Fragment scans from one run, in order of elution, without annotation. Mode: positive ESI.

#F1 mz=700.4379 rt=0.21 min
383.2990; 0.11
411.2477; 0.24
445.2535; 0.12
530.3508; 0.10
544.4733; 0.11
558.3575; 0.59
586.3882; 0.21
587.3671; 0.34
601.4085; 0.15
654.5031; 0.24
655.5275; 0.24
672.4496; 1.00
682.4563; 0.89
683.4277; 0.29

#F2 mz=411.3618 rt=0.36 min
121.0758; 0.07
163.1258; 0.07
271.0825; 0.07
275.2183; 0.13
287.2274; 0.07
289.2590; 0.05
299.2561; 0.06
313.2569; 0.08
327.2282; 0.08
341.2168; 0.05
351.0964; 0.09
383.3924; 0.08
393.3024; 1.00
394.2207; 0.12

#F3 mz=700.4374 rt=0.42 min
383.2931; 0.11
411.3876; 0.22
488.2916; 0.12
530.4508; 0.13
558.3562; 0.49
586.4189; 0.29
587.3940; 0.23
601.4746; 0.14
654.5552; 0.19
655.4963; 0.26
672.4893; 1.00
673.5331; 0.11
682.4490; 0.72
683.4620; 0.27

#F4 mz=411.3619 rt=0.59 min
121.0660; 0.08
229.1385; 0.05
271.1761; 0.08
275.1403; 0.19
285.1717; 0.06
289.2050; 0.05
313.1401; 0.09
327.1969; 0.09
341.3142; 0.08
355.2099; 0.05
375.1703; 0.07
383.3394; 0.06
393.2905; 1.00
394.3122; 0.16

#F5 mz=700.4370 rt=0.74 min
383.2843; 0.12
411.2541; 0.30
474.3232; 0.11
488.2552; 0.10
530.4031; 0.14
558.3447; 0.66
586.3742; 0.28
587.4087; 0.32
601.3770; 0.16
654.4792; 0.18
655.4266; 0.29
672.4441; 1.00
682.4633; 0.97
683.5098; 0.33

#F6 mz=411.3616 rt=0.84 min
121.0522; 0.07
163.1088; 0.05
253.1342; 0.05
271.2731; 0.07
275.2448; 0.17
299.2186; 0.08
313.3238; 0.07
327.3459; 0.10
341.2754; 0.08
351.1666; 0.09
353.1965; 0.06
355.3945; 0.05
393.2906; 1.00
394.3780; 0.13

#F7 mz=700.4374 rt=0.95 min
383.3820; 0.14
411.3902; 0.21
445.3603; 0.10
474.4748; 0.10
530.4230; 0.10
558.3188; 0.54
586.4319; 0.20
587.3543; 0.31
601.4205; 0.15
654.4963; 0.23
655.4682; 0.26
672.4595; 1.00
682.4349; 0.83
683.4363; 0.30

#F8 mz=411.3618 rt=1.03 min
121.0722; 0.08
191.0757; 0.07
271.1967; 0.08
275.2960; 0.15
287.1993; 0.10
289.2785; 0.08
299.2524; 0.07
313.2337; 0.08
327.2198; 0.09
341.3055; 0.08
351.0328; 0.06
353.2556; 0.08
393.2814; 1.00
394.3358; 0.14

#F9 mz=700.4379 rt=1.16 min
383.3588; 0.13
411.3117; 0.36
439.3412; 0.12
474.3520; 0.11
488.3113; 0.11
558.3629; 0.55
586.4218; 0.23
587.3749; 0.27
601.5842; 0.11
654.4745; 0.25
655.4600; 0.20
672.4818; 1.00
682.4820; 0.79
683.3980; 0.37

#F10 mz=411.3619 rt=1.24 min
121.0525; 0.09
165.0816; 0.06
271.1566; 0.09
275.2128; 0.19
285.1866; 0.07
287.1611; 0.06
289.2008; 0.08
313.1375; 0.13
327.2968; 0.09
351.2083; 0.09
353.3280; 0.08
383.2484; 0.09
393.2845; 1.00
394.2821; 0.15

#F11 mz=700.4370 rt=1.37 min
383.2397; 0.11
411.2459; 0.22
439.3720; 0.11
474.3250; 0.15
530.3588; 0.13
558.3856; 0.54
586.4526; 0.32
587.3878; 0.39
601.4382; 0.21
654.4374; 0.15
655.4795; 0.35
672.4576; 1.00
682.4206; 0.78
683.4018; 0.27

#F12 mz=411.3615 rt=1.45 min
121.0602; 0.10
191.1209; 0.10
217.1875; 0.07
271.1211; 0.07
273.2505; 0.08
275.2593; 0.20
313.2990; 0.08
327.2677; 0.15
341.3771; 0.07
351.2027; 0.07
375.3214; 0.07
383.4363; 0.08
393.3205; 1.00
394.2640; 0.25

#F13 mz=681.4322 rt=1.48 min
308.2103; 0.05
322.2048; 0.04
393.2430; 0.04
421.2104; 0.37
473.2427; 0.03
487.3506; 0.03
534.3098; 1.00
550.4415; 0.02
568.3827; 0.06
637.5785; 0.03
645.5494; 0.03
653.4144; 0.98
663.4505; 0.22
664.4521; 0.04

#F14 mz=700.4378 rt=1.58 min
298.1914; 0.09
383.2784; 0.11
411.2708; 0.20
439.2726; 0.12
445.2827; 0.14
558.4669; 0.45
586.4265; 0.23
587.3434; 0.28
601.2831; 0.14
654.5274; 0.16
655.5012; 0.20
672.4745; 1.00
682.4758; 0.69
683.4885; 0.28

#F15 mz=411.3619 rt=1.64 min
191.0750; 0.07
257.2126; 0.05
271.1408; 0.08
275.2094; 0.12
289.2983; 0.07
295.2326; 0.06
313.3281; 0.08
327.1967; 0.11
351.0814; 0.10
353.2528; 0.05
367.1631; 0.06
383.2299; 0.06
393.2780; 1.00
394.2554; 0.15

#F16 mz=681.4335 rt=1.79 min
308.0552; 0.03
322.2158; 0.04
393.3171; 0.05
421.2313; 0.31
487.3951; 0.03
506.4199; 0.05
534.3738; 1.00
568.2672; 0.08
637.0881; 0.02
645.5967; 0.04
653.4114; 0.96
654.0547; 0.02
663.5360; 0.17
664.5649; 0.04

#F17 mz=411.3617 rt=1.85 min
121.0617; 0.09
163.0724; 0.06
191.1092; 0.07
271.2227; 0.07
275.3044; 0.19
295.2632; 0.06
313.1996; 0.08
327.2972; 0.13
341.2874; 0.08
351.2701; 0.09
375.2711; 0.07
383.4399; 0.12
393.3020; 1.00
394.2661; 0.13

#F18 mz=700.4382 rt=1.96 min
383.2568; 0.17
411.2840; 0.28
439.2986; 0.12
544.2767; 0.13
558.3485; 0.62
586.4437; 0.30
587.3809; 0.31
601.4339; 0.21
654.5555; 0.22
655.4998; 0.24
672.4800; 1.00
673.5081; 0.10
682.4774; 0.85
683.4446; 0.37

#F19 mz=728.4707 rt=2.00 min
411.2418; 0.03
439.2944; 0.03
503.3275; 0.03
564.3459; 0.03
587.4241; 0.06
616.3670; 0.06
653.3600; 1.00
671.4229; 0.06
683.4631; 0.04
684.4861; 0.06
698.3522; 0.05
701.4754; 0.22
711.4202; 0.26
712.4172; 0.09

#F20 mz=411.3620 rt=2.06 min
163.0906; 0.07
267.1541; 0.06
269.1497; 0.06
271.2049; 0.09
275.1825; 0.15
289.1707; 0.07
295.2077; 0.07
299.1184; 0.06
313.2533; 0.10
327.2841; 0.09
351.0470; 0.06
393.2566; 1.00
394.2004; 0.14
411.3651; 0.14

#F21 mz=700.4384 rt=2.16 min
383.2767; 0.10
411.3156; 0.26
474.3195; 0.11
558.3619; 0.55
586.4249; 0.22
587.3923; 0.31
601.2634; 0.20
642.4297; 0.13
654.4670; 0.18
655.3989; 0.30
656.1945; 0.10
672.4392; 0.93
682.4062; 1.00
683.4595; 0.44

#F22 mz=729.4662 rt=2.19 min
586.2650; 0.05
587.3734; 0.10
616.4157; 0.08
653.3729; 1.00
671.3636; 0.14
683.3685; 0.05
684.3903; 0.11
685.3240; 0.13
693.3109; 0.06
697.3434; 0.11
698.3572; 0.07
701.4844; 0.24
711.3249; 0.76
712.3740; 0.26

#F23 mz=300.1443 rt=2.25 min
299.0874; 0.02
299.1173; 0.03
299.1608; 0.04
299.1975; 0.02
299.2542; 0.01
299.3135; 0.02
300.0066; 0.02
300.0415; 0.01
300.0941; 0.24
300.1436; 1.00
300.1881; 0.01
300.2132; 0.01
300.2469; 0.01
300.2853; 0.03

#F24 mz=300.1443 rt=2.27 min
240.0782; 0.05
254.1176; 0.09
255.0827; 0.11
256.2777; 0.05
257.1490; 0.04
258.0618; 0.04
264.0549; 0.05
265.1207; 0.07
268.0204; 0.11
271.1758; 0.03
272.1078; 0.16
281.1950; 0.08
282.1512; 1.00
283.1248; 0.31

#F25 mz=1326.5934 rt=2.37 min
131.9205; 0.02
155.0699; 1.00
155.2024; 0.02
173.0806; 0.10
185.8441; 0.02
206.0942; 0.02
213.1274; 0.03
241.1062; 0.14
259.1176; 0.06
349.8326; 0.02
490.3438; 0.02
944.8490; 0.02
973.0279; 0.02
1240.8627; 0.02

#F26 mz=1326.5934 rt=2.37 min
327.0711; 0.31
345.1757; 0.50
431.1307; 0.69
517.2100; 0.73
603.2242; 1.00
671.2634; 0.37
689.4587; 0.75
775.4324; 0.72
861.3751; 0.54
947.3895; 0.43
1033.3944; 0.37
1119.4685; 0.41
1205.5692; 0.31
1291.5330; 0.48

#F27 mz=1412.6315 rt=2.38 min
345.1309; 0.46
431.1351; 0.70
499.1256; 0.43
517.3934; 0.76
603.2831; 0.95
671.1793; 0.56
689.2437; 0.97
775.3437; 1.00
861.3392; 0.67
947.3898; 0.61
1033.5586; 0.46
1119.5859; 0.44
1205.6434; 0.45
1377.5542; 0.57

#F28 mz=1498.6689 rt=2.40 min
345.1596; 0.37
431.1414; 0.65
517.1547; 0.60
585.3116; 0.34
603.3202; 1.00
671.3226; 0.46
689.2842; 0.82
775.3950; 0.67
861.4819; 0.35
947.3368; 0.41
1119.5355; 0.40
1291.3923; 0.37
1377.4960; 0.58
1463.6171; 0.38

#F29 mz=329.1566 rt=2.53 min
123.0023; 0.09
136.9978; 0.28
138.0503; 0.05
164.9929; 0.04
181.0403; 0.20
183.0042; 0.31
195.1060; 0.03
197.0380; 0.27
237.0602; 0.05
239.0477; 0.08
246.9502; 1.00
255.0792; 0.76
269.0288; 0.05
311.1139; 0.12

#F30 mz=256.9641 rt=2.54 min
159.1591; 0.14
181.0168; 0.60
183.1160; 0.13
196.1263; 0.29
197.0416; 0.25
199.0120; 0.14
214.9909; 0.21
221.0709; 0.14
224.1531; 0.80
225.0620; 0.28
229.0873; 0.19
238.1294; 0.22
239.0170; 1.00
240.1054; 0.25

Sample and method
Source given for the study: soil microbial community
Mass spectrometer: LTQ Orbitrap Velos Pro
Time: 180 min after wet-up
Method: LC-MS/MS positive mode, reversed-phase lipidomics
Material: arid grassland soil
Treatment: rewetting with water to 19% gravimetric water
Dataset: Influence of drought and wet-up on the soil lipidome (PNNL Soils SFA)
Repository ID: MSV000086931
